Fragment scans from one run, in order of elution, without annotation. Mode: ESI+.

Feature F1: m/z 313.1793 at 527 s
81.0702  49 / 91.0542  44 / 93.0700  100 / 105.0699  53 / 107.0857  49 / 119.0855  44 / 123.0804  45 / 129.0701  43 / 131.0858  85 / 133.1013  68 / 169.1012  65 / 183.1176  42 / 249.1641  54 / 295.1675  47

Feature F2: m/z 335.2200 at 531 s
81.0701  25 / 91.0543  33 / 105.0700  21 / 107.0858  20 / 117.0699  31 / 119.0857  30 / 131.0858  28 / 133.1012  25 / 145.1013  22 / 187.1482  25 / 271.2053  28 / 299.2003  32 / 317.2115  24 / 335.2198  100

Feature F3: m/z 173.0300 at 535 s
99.0034  11 / 122.0194  67 / 132.0037  19 / 150.0144  100 / 173.0303  5

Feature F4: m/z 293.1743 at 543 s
107.0856  20 / 121.1010  14 / 149.0963  44 / 159.1169  19 / 187.1483  19 / 191.1065  18 / 199.1483  14 / 201.1640  42 / 219.1013  14 / 229.1590  68 / 247.1693  49 / 257.1541  25 / 275.1642  77 / 293.1729  100

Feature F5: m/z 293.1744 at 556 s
95.0856  8 / 107.0857  10 / 109.1012  11 / 121.1013  10 / 123.0806  24 / 137.0963  11 / 153.0539  23 / 181.0497  25 / 191.1072  16 / 209.1175  68 / 219.1022  10 / 237.1125  100 / 275.2001  13 / 293.1728  95

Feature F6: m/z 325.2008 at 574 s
93.0700  24 / 95.0857  26 / 107.0856  22 / 109.1014  27 / 121.1013  33 / 123.0810  16 / 135.1168  20 / 167.1070  47 / 209.1170  21 / 215.1797  20 / 233.1902  17 / 265.1800  100 / 293.1746  100 / 325.1993  51

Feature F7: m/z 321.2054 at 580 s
105.0700  9 / 107.0857  9 / 109.1012  10 / 117.0700  9 / 121.1012  10 / 123.0806  12 / 131.0859  19 / 133.1012  11 / 145.1014  28 / 169.1014  8 / 201.1641  8 / 211.1483  12 / 229.1591  18 / 321.2043  100

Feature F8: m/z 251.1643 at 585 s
81.0700  15 / 95.0855  20 / 107.0856  16 / 109.1015  23 / 119.0858  21 / 121.1012  36 / 123.0806  38 / 135.1171  15 / 147.1171  20 / 159.1169  19 / 173.1334  16 / 195.1017  53 / 209.1163  15 / 251.1609  100

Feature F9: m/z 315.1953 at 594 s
81.0701  24 / 93.0700  28 / 95.0856  33 / 105.0336  26 / 117.0699  27 / 129.0699  28 / 149.0599  100 / 155.0699  29 / 171.1169  51 / 181.1012  23 / 209.1327  21 / 251.1795  47 / 297.1844  53 / 315.1937  61

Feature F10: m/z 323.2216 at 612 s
81.0702  24 / 95.0856  38 / 107.0857  27 / 109.1013  41 / 119.0855  33 / 121.1013  46 / 123.0806  30 / 133.1012  44 / 135.1167  23 / 147.1173  43 / 213.1644  45 / 231.1745  31 / 291.1953  27 / 323.2195  100

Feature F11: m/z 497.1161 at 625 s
325.2130  7 / 337.1777  8 / 355.1900  7 / 357.1476  11 / 361.1754  21 / 369.2044  100

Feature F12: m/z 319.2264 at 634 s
81.0702  6 / 93.0699  4 / 95.0857  5 / 105.0701  6 / 107.0856  4 / 109.1013  5 / 121.1011  4 / 123.0806  15 / 150.1041  11 / 155.0704  5 / 175.1483  4 / 255.2111  8 / 301.2160  7 / 319.2247  100

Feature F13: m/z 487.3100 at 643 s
157.0832  3 / 245.1268  5 / 246.1106  6 / 273.1207  9 / 274.1046  5 / 291.1313  26 / 331.1987  1 / 375.1897  13 / 460.3058  1 / 487.3088  100

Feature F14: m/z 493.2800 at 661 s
123.0803  2 / 137.0598  6 / 165.0548  10 / 183.0654  44 / 239.1281  2 / 320.1237  3 / 321.1304  7 / 381.1526  11 / 433.2565  11 / 493.2775  100

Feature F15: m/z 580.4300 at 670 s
85.0286  4 / 117.0912  4 / 205.1702  20 / 216.1744  6 / 244.1689  9 / 262.1800  19 / 271.1804  11 / 289.1907  62 / 290.1745  11 / 317.1859  65 / 335.1966  100 / 391.2593  12

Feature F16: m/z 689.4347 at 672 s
114.9818  4 / 199.0774  3 / 231.1500  5 / 249.1615  7 / 277.1553  8 / 379.2226  5 / 390.7889  3 / 420.2514  4 / 435.2849  16 / 437.0605  4 / 607.4303  19 / 621.0568  4 / 629.4114  66 / 689.4308  100

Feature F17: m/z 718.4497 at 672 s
242.1550  3 / 251.1269  2 / 270.1489  4 / 288.1594  2 / 297.1333  2 / 316.1546  2 / 374.1578  7 / 434.1810  5 / 486.2826  14 / 546.3054  16 / 598.4077  8 / 606.3286  2 / 658.4305  23 / 718.4510  100

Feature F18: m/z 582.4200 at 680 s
205.1340  6 / 223.1443  42 / 224.1468  11 / 266.3275  6 / 269.1494  7 / 279.2081  6 / 280.2098  6 / 325.2125  33 / 326.2154  29 / 336.2015  11 / 409.2674  11 / 410.2709  40 / 522.3992  100 / 554.6982  6

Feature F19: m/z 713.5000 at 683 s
242.1541  28 / 243.1385  17 / 260.1642  22 / 261.1488  11 / 270.1490  31 / 288.1592  48 / 298.1445  9 / 306.1696  32 / 316.1546  31 / 334.1649  94 / 352.1760  100 / 390.2277  12 / 408.2381  49 / 464.3008  13

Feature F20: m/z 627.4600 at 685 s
216.1388  19 / 217.1225  6 / 218.1538  5 / 234.1493  16 / 244.1335  30 / 246.1496  4 / 262.1437  18 / 272.1282  9 / 280.1542  9 / 283.2628  22 / 284.2663  25 / 290.1386  24 / 308.1490  100 / 364.2122  20

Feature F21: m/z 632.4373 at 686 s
193.0858  11 / 211.0968  100 / 239.0920  8 / 244.1336  5 / 253.1075  8 / 271.1173  24 / 308.1492  6 / 460.2695  6 / 572.3934  14

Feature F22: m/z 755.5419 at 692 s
244.1690  19 / 270.1498  41 / 272.1648  27 / 274.1437  20 / 288.1587  56 / 290.1752  30 / 300.1603  11 / 316.1535  50 / 334.1657  52 / 344.1488  20 / 362.1607  84 / 366.1919  18 / 380.1713  100 / 436.2328  19

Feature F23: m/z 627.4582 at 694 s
161.1328  6 / 205.1225  8 / 220.1334  5 / 248.1282  39 / 264.1607  10 / 266.1387  100 / 284.1483  14 / 308.1500  11 / 326.1602  5

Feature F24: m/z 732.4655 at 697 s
242.1535  9 / 243.1380  2 / 260.1644  10 / 261.1492  3 / 270.1481  7 / 288.1596  15 / 306.1691  21 / 324.1790  7 / 366.1909  3 / 388.1693  2 / 463.3174  2 / 612.4190  2 / 672.4509  15 / 732.4675  100

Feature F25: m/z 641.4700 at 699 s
171.0651  10 / 216.1386  15 / 234.1487  17 / 235.1335  12 / 244.1327  9 / 262.1435  20 / 280.1541  77 / 293.1724  13 / 298.1646  53 / 317.1862  11 / 335.1966  23 / 365.1929  9 / 410.2903  9 / 477.3190  100

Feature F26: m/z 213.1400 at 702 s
113.0163  2 / 129.0479  20 / 131.0271  6 / 145.0429  35 / 147.0220  3 / 179.1000  7 / 195.1313  21 / 197.1106  10 / 213.1420  100

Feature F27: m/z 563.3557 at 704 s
107.0854  7 / 135.0799  10 / 169.0853  7 / 179.0701  16 / 197.0811  100 / 563.3526  86

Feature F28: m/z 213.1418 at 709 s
129.0479  17 / 131.0272  6 / 145.0429  32 / 147.0218  3 / 179.1000  6 / 195.1313  19 / 197.1107  8 / 213.1420  100

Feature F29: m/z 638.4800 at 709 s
139.1232  31 / 223.1445  79 / 224.1481  44 / 251.1393  36 / 269.1493  100 / 270.1534  63 / 311.1601  31 / 353.2076  44 / 354.2112  42 / 381.2756  38 / 382.2792  69 / 466.3368  81 / 578.4619  97 / 638.4855  41

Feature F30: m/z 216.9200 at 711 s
80.9481  100 / 90.9768  29

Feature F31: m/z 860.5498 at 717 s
268.1702  8 / 286.1794  14 / 296.1652  11 / 314.1751  17 / 324.1589  3 / 332.1854  15 / 333.1703  2 / 342.1703  8 / 360.1826  11 / 378.1925  8 / 628.3841  3 / 740.5088  3 / 800.5331  15 / 860.5504  100

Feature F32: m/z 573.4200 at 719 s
219.1113  3 / 220.0943  2 / 247.1053  18 / 248.0898  8 / 331.1632  1 / 331.2359  10 / 332.2190  2 / 349.1738  2 / 359.2308  7 / 360.2148  2 / 377.2424  2 / 461.2989  14 / 573.4241  100

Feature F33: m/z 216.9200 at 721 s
80.9481  100 / 90.9768  28

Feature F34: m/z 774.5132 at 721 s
242.1541  6 / 260.1640  12 / 270.1492  8 / 288.1594  16 / 306.1704  8 / 316.1548  6 / 334.1650  14 / 352.1761  4 / 490.2429  4 / 519.2909  3 / 542.3460  4 / 602.3678  8 / 714.4932  16 / 774.5139  100

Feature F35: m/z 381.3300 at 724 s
95.0161  1 / 113.0164  1 / 129.0479  15 / 131.0272  2 / 145.0430  18 / 147.0221  1 / 347.2884  2 / 363.3194  7 / 365.2972  3 / 381.3302  100

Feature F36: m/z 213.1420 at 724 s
88.0758  1 / 129.0481  18 / 131.0272  6 / 145.0430  30 / 147.0219  2 / 179.1000  7 / 195.1315  19 / 197.1108  8 / 213.1421  100

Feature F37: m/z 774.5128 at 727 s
242.1541  10 / 243.1385  5 / 260.1649  8 / 270.1496  10 / 288.1593  13 / 306.1697  5 / 316.1541  6 / 334.1666  7 / 352.1765  6 / 430.2204  3 / 542.3466  6 / 602.3661  8 / 714.4919  19 / 774.5138  100

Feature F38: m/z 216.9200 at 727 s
80.9481  100 / 90.9768  28

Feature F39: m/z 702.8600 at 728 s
90.9767  37 / 158.9643  56 / 226.9518  100 / 294.9390  6 / 362.9270  20 / 430.9141  4

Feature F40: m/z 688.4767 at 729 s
216.1394  4 / 234.1489  4 / 244.1338  8 / 249.1101  3 / 262.1444  3 / 290.1394  3 / 305.1742  1 / 308.1485  9 / 404.2048  5 / 516.3298  10 / 572.3931  2 / 576.3506  4 / 628.4578  14 / 688.4769  100

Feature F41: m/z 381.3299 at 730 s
113.0168  2 / 129.0480  12 / 131.0273  2 / 145.0429  15 / 147.0223  1 / 347.2884  2 / 363.3193  6 / 365.2990  3 / 381.3303  100

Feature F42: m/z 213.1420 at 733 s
129.0480  18 / 131.0277  5 / 145.0430  30 / 147.0223  3 / 179.1004  6 / 195.1316  19 / 197.1107  7 / 213.1421  100

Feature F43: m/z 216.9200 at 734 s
80.9482  100 / 90.9768  28

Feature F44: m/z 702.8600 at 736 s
90.9768  36 / 158.9644  49 / 226.9521  100 / 294.9381  4 / 362.9270  20 / 430.9146  5

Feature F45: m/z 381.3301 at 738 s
113.0168  1 / 129.0480  15 / 131.0274  3 / 145.0431  20 / 147.0219  2 / 347.2885  3 / 363.3206  9 / 365.2972  4 / 381.3303  100

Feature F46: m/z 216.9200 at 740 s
80.9481  100 / 90.9768  28

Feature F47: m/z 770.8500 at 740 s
90.9768  33 / 158.9644  48 / 226.9520  100 / 294.9382  5 / 362.9271  25 / 430.9136  9

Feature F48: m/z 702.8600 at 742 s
90.9768  38 / 158.9644  48 / 226.9520  100 / 294.9394  6 / 362.9269  20

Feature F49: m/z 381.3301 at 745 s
95.0159  1 / 113.0167  1 / 129.0480  11 / 131.0272  2 / 145.0430  18 / 147.0217  2 / 347.2878  3 / 363.3206  7 / 365.2993  4 / 381.3304  100

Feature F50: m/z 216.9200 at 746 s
80.9482  100 / 90.9768  29

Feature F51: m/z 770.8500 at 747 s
90.9768  39 / 158.9643  50 / 226.9521  100 / 362.9264  22 / 430.9149  10

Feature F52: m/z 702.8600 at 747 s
90.9768  35 / 158.9644  49 / 226.9520  100 / 294.9391  5 / 362.9268  18 / 430.9154  5

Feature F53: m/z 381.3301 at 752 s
95.0159  1 / 113.0165  2 / 129.0481  15 / 131.0273  2 / 145.0431  18 / 147.0222  1 / 347.2892  3 / 363.3189  7 / 365.2991  3 / 381.3304  100

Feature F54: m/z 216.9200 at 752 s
80.9481  100 / 90.9768  28

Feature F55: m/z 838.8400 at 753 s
90.9768  32 / 158.9644  46 / 226.9519  100 / 362.9270  26 / 430.9133  20

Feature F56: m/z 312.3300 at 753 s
84.8713  1 / 90.9768  18 / 107.9670  16 / 112.9281  1 / 158.9645  6 / 175.9542  1 / 226.9507  2 / 312.3257  100

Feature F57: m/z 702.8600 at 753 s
90.9768  37 / 158.9644  47 / 226.9520  100 / 294.9372  4 / 362.9274  20

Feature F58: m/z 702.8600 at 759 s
90.9768  35 / 158.9644  54 / 226.9521  100 / 294.9388  5 / 362.9272  21 / 430.9158  4

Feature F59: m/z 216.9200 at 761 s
80.9482  100 / 90.9768  28

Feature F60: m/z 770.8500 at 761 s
90.9768  36 / 158.9644  56 / 226.9520  100 / 294.9383  5 / 362.9268  21 / 430.9125  8

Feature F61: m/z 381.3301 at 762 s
113.0165  1 / 129.0480  12 / 131.0272  2 / 145.0430  17 / 147.0223  1 / 347.2874  3 / 363.3202  6 / 365.2992  4 / 381.3308  100

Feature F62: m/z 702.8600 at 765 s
90.9768  38 / 158.9644  56 / 226.9521  100 / 294.9383  6 / 362.9274  19 / 430.9143  5

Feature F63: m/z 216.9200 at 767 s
80.9482  100 / 90.9768  29

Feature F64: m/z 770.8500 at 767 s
90.9768  32 / 158.9645  50 / 226.9521  100 / 362.9272  23 / 430.9160  11

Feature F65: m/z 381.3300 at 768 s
113.0165  1 / 129.0480  15 / 131.0274  3 / 145.0430  18 / 347.2890  3 / 363.3199  8 / 365.2994  3 / 381.3305  100

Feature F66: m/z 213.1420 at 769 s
95.0159  2 / 129.0480  18 / 131.0274  5 / 145.0431  28 / 147.0222  2 / 179.1003  6 / 195.1316  18 / 197.1107  8 / 213.1421  100

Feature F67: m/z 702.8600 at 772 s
90.9768  37 / 158.9644  51 / 226.9521  100 / 294.9395  5 / 362.9274  19 / 430.9155  4

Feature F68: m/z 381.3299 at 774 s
113.0168  1 / 129.0479  11 / 131.0273  2 / 145.0430  18 / 147.0221  2 / 347.2882  3 / 363.3199  9 / 365.2984  4 / 381.3304  100

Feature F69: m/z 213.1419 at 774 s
129.0480  19 / 131.0274  5 / 145.0431  29 / 147.0223  2 / 179.1006  6 / 195.1316  19 / 197.1106  10 / 213.1422  100

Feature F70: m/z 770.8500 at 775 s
90.9768  32 / 158.9644  51 / 226.9520  100 / 362.9272  21 / 430.9143  11

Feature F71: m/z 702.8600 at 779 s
90.9768  39 / 158.9645  52 / 226.9520  100 / 294.9385  5 / 362.9272  21 / 430.9141  6

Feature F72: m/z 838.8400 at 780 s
90.9768  27 / 158.9644  44 / 226.9520  100 / 294.9384  5 / 362.9273  25 / 430.9154  18

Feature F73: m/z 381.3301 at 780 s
95.0158  1 / 113.0165  1 / 129.0481  13 / 131.0273  2 / 145.0430  17 / 347.2888  4 / 363.3193  6 / 365.2978  3 / 381.3304  100

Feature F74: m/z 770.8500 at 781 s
90.9768  36 / 158.9643  49 / 226.9519  100 / 294.9380  6 / 362.9271  24 / 430.9134  11

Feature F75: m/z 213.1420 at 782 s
95.0160  1 / 113.0167  2 / 129.0481  20 / 131.0273  5 / 145.0431  30 / 147.0222  3 / 179.1004  6 / 195.1316  21 / 197.1109  9 / 213.1422  100

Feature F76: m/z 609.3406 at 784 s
90.9768  14 / 158.9643  10 / 200.9526  100 / 226.9521  10 / 336.9276  21 / 586.6595  6 / 609.3416  28

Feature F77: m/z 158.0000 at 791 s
78.9973  7 / 97.0078  43 / 106.9921  38 / 125.0027  100 / 148.0188  5

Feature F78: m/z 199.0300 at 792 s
97.0078  18 / 106.9921  37 / 125.0027  100 / 158.0032  44 / 176.0137  30

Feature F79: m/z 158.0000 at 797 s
78.9973  7 / 97.0078  43 / 106.9921  37 / 125.0027  100

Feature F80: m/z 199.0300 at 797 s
97.0078  19 / 106.9921  38 / 125.0027  100 / 158.0032  45 / 176.0138  31

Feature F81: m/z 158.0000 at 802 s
78.9973  6 / 97.0078  43 / 106.9921  37 / 125.0027  100

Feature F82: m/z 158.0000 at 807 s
78.9973  7 / 97.0078  43 / 106.9921  37 / 125.0027  100

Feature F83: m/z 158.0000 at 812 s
78.9973  6 / 97.0078  43 / 106.9921  37 / 125.0027  100

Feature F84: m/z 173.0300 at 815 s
90.9034  6 / 99.0034  10 / 122.0194  60 / 131.9300  5 / 132.0038  19 / 149.9407  17 / 149.9794  4 / 150.0144  100

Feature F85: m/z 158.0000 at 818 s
78.9973  6 / 97.0078  44 / 106.9921  37 / 125.0027  100

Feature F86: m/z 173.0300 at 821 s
90.9034  7 / 99.0034  10 / 122.0194  59 / 131.9299  5 / 132.0038  19 / 149.9408  19 / 149.9792  4 / 150.0145  100

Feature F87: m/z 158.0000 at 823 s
78.9973  6 / 97.0077  43 / 106.9921  37 / 125.0027  100

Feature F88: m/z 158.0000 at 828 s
78.9973  6 / 97.0078  42 / 106.9921  36 / 125.0027  100

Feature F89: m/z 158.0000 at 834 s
78.9974  7 / 97.0078  43 / 106.9921  37 / 125.0027  100

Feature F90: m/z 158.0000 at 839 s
78.9973  6 / 97.0078  42 / 106.9921  36 / 125.0027  100

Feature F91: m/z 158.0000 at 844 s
78.9973  7 / 97.0078  44 / 106.9921  37 / 125.0027  100

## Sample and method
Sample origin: Pseudo-nitzschia multiseries
Instrument: Q-Exactive
Study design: Untargeted metabolomics of dissolved organic matter from cultures of five Pseudo-nitzschia species and from coastal seawater samples. Cultures were sampled as filtered (DOM) or unfiltered material, alongside culture medium and procedure blanks.
Extract: filtered (DOM)
Material: culture dissolved organic matter
Study: Pseudonitzschia Metabolomes
Tags: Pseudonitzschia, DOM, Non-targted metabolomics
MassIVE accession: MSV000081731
